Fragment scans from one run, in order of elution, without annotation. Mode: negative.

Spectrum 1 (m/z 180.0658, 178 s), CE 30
59.012 27%; 71.012 25%; 72.007 19%; 73.028 13%; 83.012 3%; 85.028 8%; 87.007 18%; 89.023 49%; 92.982 3%; 93.033 14%; 94.028 3%; 97.028 3%; 101.023 39%; 111.141 2%; 113.023 3%; 115.038 3%; 117.018 5%; 118.054 2%; 119.033 11%; 119.049 21%; 125.023 3%; 135.044 3%; 148.879 2%; 161.045 27%; 163.039 58%; 163.060 3%; 166.026 16%; 180.066 100%

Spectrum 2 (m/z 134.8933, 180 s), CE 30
65.013 2%; 92.024 100%; 93.027 2%; 134.893 29%

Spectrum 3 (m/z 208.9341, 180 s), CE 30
63.883 16%; 124.039 22%; 135.029 20%; 151.025 100%

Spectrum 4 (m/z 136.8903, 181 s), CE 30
66.016 1%; 66.033 1%; 85.077 1%; 92.024 17%; 92.049 4%; 93.021 11%; 93.028 36%; 93.033 64%; 93.044 8%; 94.029 4%; 98.954 1%; 99.924 1%; 108.044 2%; 109.029 1%; 109.040 1%; 136.891 100%

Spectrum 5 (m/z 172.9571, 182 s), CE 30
59.012 2%; 65.056 2%; 74.023 4%; 85.028 5%; 93.033 4%; 99.924 4%; 106.978 2%; 111.080 20%; 115.919 10%; 116.919 4%; 127.112 5%; 129.018 3%; 130.086 4%; 131.081 11%; 135.030 21%; 146.855 3%; 154.946 100%; 155.945 11%; 172.958 29%

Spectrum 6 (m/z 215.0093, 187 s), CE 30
170.944 2%; 177.902 4%; 197.118 1%; 215.010 100%

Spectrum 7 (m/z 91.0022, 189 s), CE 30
90.026 100%; 90.031 14%; 90.932 25%; 91.027 90%

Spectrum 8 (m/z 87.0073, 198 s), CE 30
59.012 11%; 59.984 2%; 74.997 3%; 87.007 100%

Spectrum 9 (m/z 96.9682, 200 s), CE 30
78.958 100%; 96.968 19%

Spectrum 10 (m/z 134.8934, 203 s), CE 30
65.013 2%; 92.024 75%; 93.027 2%; 107.035 2%; 134.893 100%

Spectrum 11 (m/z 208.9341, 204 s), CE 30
68.296 62%; 79.069 56%; 88.727 59%; 92.520 52%; 92.671 100%; 100.577 55%; 153.935 61%; 172.956 93%; 175.533 83%; 182.555 62%

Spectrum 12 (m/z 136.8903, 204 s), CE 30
65.997 1%; 66.033 1%; 92.024 1%; 92.049 5%; 93.033 81%; 93.044 14%; 94.028 5%; 94.036 1%; 108.044 5%; 109.039 1%; 136.891 100%

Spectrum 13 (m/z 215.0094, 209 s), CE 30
177.902 4%; 215.010 100%

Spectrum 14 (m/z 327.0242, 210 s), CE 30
55.953 1%; 82.953 100%; 90.999 1%; 99.017 2%; 99.924 2%; 140.927 1%; 149.045 3%; 165.163 1%; 175.115 2%; 211.134 2%; 213.957 4%; 321.884 2%

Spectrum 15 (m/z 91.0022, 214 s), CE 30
88.028 100%

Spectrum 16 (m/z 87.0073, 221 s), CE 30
51.073 2%; 53.979 3%; 59.012 13%; 72.991 3%; 87.007 100%

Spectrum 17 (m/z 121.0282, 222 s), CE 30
61.987 1%; 66.033 2%; 66.093 1%; 94.028 35%; 121.028 100%

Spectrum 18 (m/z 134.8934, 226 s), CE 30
65.013 2%; 92.024 83%; 92.049 2%; 107.035 3%; 134.893 100%

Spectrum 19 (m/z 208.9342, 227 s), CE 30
59.012 100%; 74.158 80%; 91.141 73%; 124.039 99%; 161.464 83%; 179.683 83%

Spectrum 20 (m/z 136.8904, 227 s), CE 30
92.024 2%; 92.049 5%; 93.033 89%; 93.044 13%; 94.028 7%; 94.036 2%; 99.924 1%; 103.963 1%; 108.044 5%; 109.040 2%; 136.891 100%

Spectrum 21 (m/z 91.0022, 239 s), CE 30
55.034 100%

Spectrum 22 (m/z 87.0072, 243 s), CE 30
59.012 12%; 59.984 3%; 65.950 2%; 67.922 3%; 87.007 100%

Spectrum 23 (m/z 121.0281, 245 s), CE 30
60.887 1%; 61.987 1%; 66.033 2%; 94.028 36%; 105.923 1%; 121.028 100%

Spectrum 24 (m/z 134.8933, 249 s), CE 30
65.013 2%; 92.024 84%; 99.924 2%; 107.035 2%; 134.893 100%

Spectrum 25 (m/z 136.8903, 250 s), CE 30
92.024 2%; 92.049 4%; 93.033 97%; 93.044 13%; 94.028 8%; 94.036 1%; 99.924 1%; 108.044 3%; 123.031 3%; 136.891 100%

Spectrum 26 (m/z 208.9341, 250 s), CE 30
59.012 100%; 109.911 85%; 122.143 96%; 143.105 99%; 174.935 94%

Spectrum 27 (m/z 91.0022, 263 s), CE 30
88.050 100%

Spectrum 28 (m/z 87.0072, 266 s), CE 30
53.420 2%; 59.012 11%; 68.608 2%; 87.007 100%

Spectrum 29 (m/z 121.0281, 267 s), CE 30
54.037 1%; 61.987 1%; 94.028 43%; 121.028 100%

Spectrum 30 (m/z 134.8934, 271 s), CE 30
65.013 2%; 92.024 82%; 99.924 2%; 107.035 2%; 134.893 100%

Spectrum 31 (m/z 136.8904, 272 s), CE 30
71.904 1%; 92.024 2%; 92.049 6%; 93.033 94%; 93.044 13%; 94.028 9%; 94.036 2%; 95.023 2%; 108.044 2%; 109.039 2%; 136.890 100%

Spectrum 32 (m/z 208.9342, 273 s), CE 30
50.191 49%; 60.347 50%; 66.690 54%; 70.421 60%; 70.642 56%; 124.039 100%; 141.717 66%; 153.393 65%

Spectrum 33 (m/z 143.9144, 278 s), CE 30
57.033 1%; 59.012 1%; 74.023 4%; 83.049 5%; 85.028 2%; 88.039 2%; 98.060 1%; 99.044 2%; 99.924 100%; 100.022 1%; 100.039 2%; 100.075 8%; 100.924 9%; 101.023 2%; 101.059 5%; 102.055 2%; 115.919 2%; 126.055 1%; 127.039 1%; 143.915 18%

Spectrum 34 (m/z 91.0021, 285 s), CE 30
58.021 89%; 66.047 100%

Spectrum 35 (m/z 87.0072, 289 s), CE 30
59.012 9%; 59.543 3%; 62.866 3%; 75.414 3%; 87.007 100%

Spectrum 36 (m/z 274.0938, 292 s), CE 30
71.006 3%; 71.012 3%; 82.913 3%; 89.023 91%; 116.927 77%; 117.927 48%; 118.925 5%; 151.028 3%; 154.050 4%; 177.902 100%; 178.902 14%; 185.160 3%; 255.877 6%; 274.094 67%

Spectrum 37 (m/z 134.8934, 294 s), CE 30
92.024 79%; 107.035 2%; 134.893 100%

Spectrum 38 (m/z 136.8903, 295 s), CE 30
63.967 1%; 92.023 1%; 92.049 5%; 93.033 93%; 93.044 17%; 94.028 7%; 94.036 1%; 95.023 1%; 98.886 1%; 108.044 2%; 109.039 1%; 136.891 100%

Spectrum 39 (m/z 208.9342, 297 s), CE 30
66.033 100%; 78.921 74%; 99.955 65%; 158.021 67%; 169.214 67%; 171.120 85%

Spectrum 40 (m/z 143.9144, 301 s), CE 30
57.033 1%; 58.028 1%; 71.012 2%; 74.023 4%; 83.049 2%; 85.028 1%; 88.039 1%; 99.924 100%; 100.039 2%; 100.075 6%; 100.925 10%; 101.059 2%; 102.054 3%; 115.919 1%; 124.081 1%; 143.915 22%

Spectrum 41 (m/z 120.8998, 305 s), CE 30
66.033 4%; 94.028 100%; 120.900 8%

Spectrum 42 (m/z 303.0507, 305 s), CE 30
117.870 2%; 125.034 8%; 135.030 32%; 244.188 2%; 267.045 3%; 267.074 100%; 268.075 4%

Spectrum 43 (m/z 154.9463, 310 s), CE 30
74.023 7%; 96.007 5%; 101.030 5%; 110.060 8%; 111.019 11%; 112.075 10%; 114.054 11%; 116.930 5%; 124.040 9%; 154.946 100%

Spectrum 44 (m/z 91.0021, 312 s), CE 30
74.972 100%

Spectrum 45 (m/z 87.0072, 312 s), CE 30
59.012 9%; 66.422 2%; 78.953 2%; 81.706 2%; 87.007 100%

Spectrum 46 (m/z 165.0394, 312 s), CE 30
59.012 2%; 59.065 1%; 66.033 1%; 72.007 2%; 72.992 1%; 73.028 1%; 75.007 24%; 89.023 2%; 118.903 2%; 119.049 2%; 120.044 3%; 120.900 100%; 121.028 13%; 121.065 2%; 122.060 2%; 129.018 6%; 136.931 7%; 147.029 8%; 147.044 10%; 165.040 69%

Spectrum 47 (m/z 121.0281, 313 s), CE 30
50.956 1%; 56.920 1%; 61.987 4%; 94.028 42%; 99.987 1%; 121.028 100%

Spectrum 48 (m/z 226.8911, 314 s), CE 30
120.899 13%; 130.982 20%; 158.977 22%; 180.059 27%; 181.072 100%; 183.138 45%; 184.062 14%

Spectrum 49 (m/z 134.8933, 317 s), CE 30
65.013 2%; 92.024 91%; 93.027 2%; 99.925 1%; 107.035 3%; 133.014 2%; 134.893 100%

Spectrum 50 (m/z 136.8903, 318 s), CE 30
67.029 1%; 92.024 1%; 92.049 5%; 93.033 100%; 93.044 15%; 94.028 7%; 95.024 2%; 108.044 6%; 109.028 1%; 136.891 85%

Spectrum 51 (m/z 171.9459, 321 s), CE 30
93.033 2%; 99.924 6%; 101.060 1%; 111.080 4%; 115.919 21%; 116.069 1%; 127.075 2%; 127.111 1%; 130.086 7%; 154.946 100%; 171.946 19%

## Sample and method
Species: Mus musculus
Acquired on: Thermo Q Exactive Orbitrap
Study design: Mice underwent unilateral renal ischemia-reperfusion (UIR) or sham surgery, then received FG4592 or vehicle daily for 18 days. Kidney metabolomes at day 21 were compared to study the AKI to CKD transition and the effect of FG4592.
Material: kidney
Time: day 21 after surgery
Method: negative mode
Treatment: unilateral ischemia-reperfusion (UIR)
Strain: C57BL/6
Project: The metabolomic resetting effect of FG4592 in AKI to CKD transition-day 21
